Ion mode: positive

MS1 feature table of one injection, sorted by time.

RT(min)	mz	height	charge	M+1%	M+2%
14.96	511.473	1.4e1	-	-	-
14.96	527.499	1.3e1	-	-	-
14.97	149.028	1.0e1	-	-	-
14.97	103.962	8.1e0	-	-	-
14.98	182.961	5.2e1	-	-	-
14.98	480.425	1.9e1	-	-	-
14.98	605.528	1.9e1	-	-	-
14.98	558.472	1.7e1	-	-	-
14.98	273.164	1.6e1	-	-	-
14.98	452.395	1.3e1	-	-	-
14.98	716.636	1.2e1	-	-	-
14.98	522.466	4.4e1	-	-	-
14.98	256.908	2.7e1	-	-	-
14.98	482.432	2.4e1	-	-	-
14.98	624.600	2.3e1	-	-	-
14.98	156.995	2.3e1	-	-	-
14.98	635.575	1.7e1	-	-	-
14.98	577.521	1.5e1	-	-	-
14.98	109.526	8.1e0	-	-	-
14.98	455.406	7.1e0	-	-	-
14.99	498.485	1.8e1	-	-	-
15.00	142.995	3.7e1	-	-	-
15.00	494.448	2.7e1	-	-	-
15.00	928.173	8.1e0	-	-	-
15.01	284.906	5.1e1	-	-	-
15.01	510.469	3.2e1	-	-	-
15.01	618.559	2.9e1	-	-	-
15.01	138.987	2.7e1	-	-	-
15.01	484.459	1.9e1	-	-	-
15.01	470.444	1.6e1	-	-	-
15.01	715.143	1.2e1	-	-	-
15.02	101.512	3.2e1	-	-	-
15.02	553.492	1.9e1	-	-	-
15.02	637.588	1.8e1	-	-	-
15.02	483.446	1.7e1	-	-	-
15.02	100.093	7.1e0	-	-	-
15.02	537.174	6.1e0	-	-	-
15.03	145.959	5.6e1	-	-	-
15.03	223.987	4.3e1	-	-	-
15.03	524.487	3.9e1	-	-	-
15.03	578.526	2.8e1	-	-	-
15.03	113.968	1.7e1	-	-	-
15.03	246.876	1.6e1	-	-	-
15.03	647.601	1.5e1	-	-	-
15.03	591.521	1.4e1	-	-	-
15.03	692.662	1.3e1	-	-	-
15.03	714.601	9.1e0	-	-	-
15.04	520.458	3.4e1	-	-	-
15.04	598.415	3.1e1	-	-	-
15.04	512.492	2.8e1	-	-	-
15.04	453.762	2.5e1	-	-	-
15.04	678.629	2.4e1	-	-	-
15.04	533.450	1.6e1	-	-	-
15.04	706.670	1.1e1	-	-	-
15.04	454.397	1.0e1	-	-	-
15.04	102.510	8.1e0	-	-	-
15.04	245.880	5.2e1	-	-	-
15.04	594.552	3.7e1	-	-	-
15.04	580.543	3.3e1	-	-	-
15.04	660.604	2.8e1	-	-	-
15.04	559.350	2.7e1	-	-	-
15.04	603.372	2.2e1	-	-	-
15.04	523.481	2.1e1	-	-	-
15.05	182.965	5.7e1	-	-	-
15.05	101.514	3.6e1	-	-	-
15.05	620.570	3.5e1	-	-	-
15.05	574.495	3.2e1	-	-	-
15.05	609.586	2.3e1	-	-	-
15.05	508.246	2.2e1	-	-	-
15.05	137.968	1.2e1	-	-	-
15.05	684.571	1.0e1	-	-	-
15.06	114.020	3.0e1	-	-	-
15.06	504.426	1.5e1	-	-	-
15.06	449.239	1.4e1	-	-	-
15.06	111.913	1.3e1	-	-	-
15.07	496.455	3.2e1	-	-	-
15.07	560.491	2.8e1	-	-	-
15.07	494.439	2.6e1	-	-	-
15.07	700.620	2.1e1	-	-	-
15.07	521.460	1.6e1	-	-	-
15.08	540.510	3.5e1	-	-	-
15.08	539.494	2.6e1	-	-	-
15.08	551.505	1.9e1	-	-	-
15.08	492.422	1.7e1	-	-	-
15.08	466.417	1.5e1	-	-	-
15.08	274.891	9.1e0	-	-	-
15.09	552.508	4.2e1	-	-	-
15.09	607.569	2.5e1	-	-	-
15.09	644.564	2.3e1	-	-	-
15.09	686.604	2.3e1	-	-	-
15.09	609.550	1.9e1	-	-	-
15.09	611.582	1.3e1	-	-	-
15.09	703.633	1.0e1	-	-	-
15.09	524.489	5.2e1	-	-	-
15.09	580.536	3.1e1	-	-	-
15.09	146.983	2.6e1	-	-	-
15.10	508.464	4.4e1	-	-	-
15.10	154.977	1.9e1	-	-	-
15.10	555.534	1.6e1	-	-	-
15.10	124.969	1.5e1	-	-	-
15.10	714.630	1.2e1	-	-	-
15.10	724.610	9.1e0	-	-	-
15.11	100.967	2.7e1	-	-	-
15.11	117.963	2.7e1	-	-	-
15.11	286.902	1.5e1	-	-	-
15.12	564.518	5.5e1	-	-	-
15.12	634.581	4.5e1	-	-	-
15.12	646.580	2.5e1	-	-	-
15.12	700.603	1.8e1	-	-	-
15.12	645.575	1.5e1	-	-	-
15.12	927.145	1.3e1	-	-	-
15.12	533.443	1.0e1	-	-	-
15.13	536.479	4.4e1	-	-	-
15.13	284.901	4.2e1	-	-	-
15.13	540.517	4.1e1	-	-	-
15.13	559.344	3.9e1	-	-	-
15.13	651.603	1.9e1	-	-	-
15.13	529.221	1.6e1	-	-	-
15.13	125.974	1.5e1	-	-	-
15.13	627.641	8.1e0	-	-	-
15.14	186.982	5.7e1	-	-	-
15.14	114.019	2.8e1	-	-	-
15.14	650.607	2.6e1	-	-	-
15.14	677.624	1.9e1	-	-	-
15.14	665.628	1.7e1	-	-	-
15.14	766.412	1.1e1	-	-	-
15.14	456.432	1.1e1	-	-	-
15.15	313.898	1.8e1	-	-	-
15.15	369.271	7.7e0	-	-	-
15.15	522.471	5.3e1	-	-	-
15.15	590.527	4.0e1	-	-	-
15.15	110.024	2.6e1	-	-	-
15.15	537.483	2.5e1	-	-	-
15.15	674.618	2.5e1	-	-	-
15.15	147.950	1.2e1	-	-	-
15.15	663.557	1.0e1	-	-	-
15.15	442.410	9.1e0	-	-	-
15.16	165.993	4.9e1	-	-	-
15.16	562.490	4.6e1	-	-	-
15.16	142.992	4.3e1	-	-	-
15.16	618.551	3.9e1	-	-	-
15.16	582.562	3.3e1	-	-	-
15.16	505.231	3.0e1	-	-	-
15.16	535.468	2.5e1	-	-	-
15.16	465.236	2.1e1	-	-	-
15.16	468.422	1.8e1	-	-	-
15.16	715.144	1.4e1	-	-	-
15.16	507.440	1.3e1	-	-	-
15.17	223.984	4.8e1	-	-	-
15.17	568.539	3.7e1	-	-	-
15.17	636.606	3.4e1	1	51	-
15.17	662.612	3.1e1	-	-	-
15.17	664.623	2.8e1	-	-	-
15.17	484.459	2.7e1	-	-	-
15.17	523.485	2.0e1	-	-	-
15.17	183.961	1.4e1	-	-	-
15.17	102.515	1.4e1	-	-	-
15.18	284.904	4.6e1	-	-	-
15.18	508.453	3.8e1	1	50	-
15.18	101.015	3.5e1	-	-	-
15.19	548.493	4.5e1	-	-	-
15.19	588.512	4.2e1	-	-	-
15.19	524.476	4.1e1	-	-	-
15.19	101.513	4.0e1	-	-	-
15.19	608.561	3.7e1	-	-	-
15.19	526.504	3.6e1	-	-	-
15.19	554.534	3.6e1	-	-	-
15.19	596.581	3.0e1	-	-	-
15.19	302.967	1.8e1	-	-	-
15.19	689.613	1.4e1	-	-	-
15.19	102.512	1.4e1	-	-	-
15.19	531.280	1.2e1	-	-	-
15.19	110.979	1.1e1	-	-	-
15.20	515.331	5.4e1	-	-	-
15.20	245.877	4.5e1	-	-	-
15.20	596.568	3.5e1	-	-	-
15.20	592.549	3.5e1	-	-	-
15.20	684.582	1.4e1	-	-	-
15.20	383.248	6.2e0	-	-	-
15.20	602.523	3.2e1	-	-	-
15.20	676.617	2.7e1	-	-	-
15.20	516.328	2.7e1	-	-	-
15.20	581.537	2.3e1	-	-	-
15.20	714.637	1.3e1	-	-	-
15.20	111.281	1.0e1	-	-	-
15.21	541.172	4.3e1	-	-	-
15.21	579.533	2.2e1	-	-	-
15.21	511.468	2.1e1	-	-	-
15.21	661.608	1.4e1	-	-	-
15.21	570.569	1.4e1	-	-	-
15.22	553.513	3.2e1	-	-	-
15.22	182.189	1.3e1	-	-	-
15.23	652.625	2.7e1	-	-	-
15.23	647.594	2.4e1	-	-	-
15.23	765.405	2.0e1	-	-	-
15.23	670.583	1.6e1	-	-	-
15.23	696.616	1.4e1	-	-	-
15.23	467.254	1.2e1	-	-	-
15.24	536.484	5.4e1	-	-	-
15.24	578.534	4.5e1	-	-	-
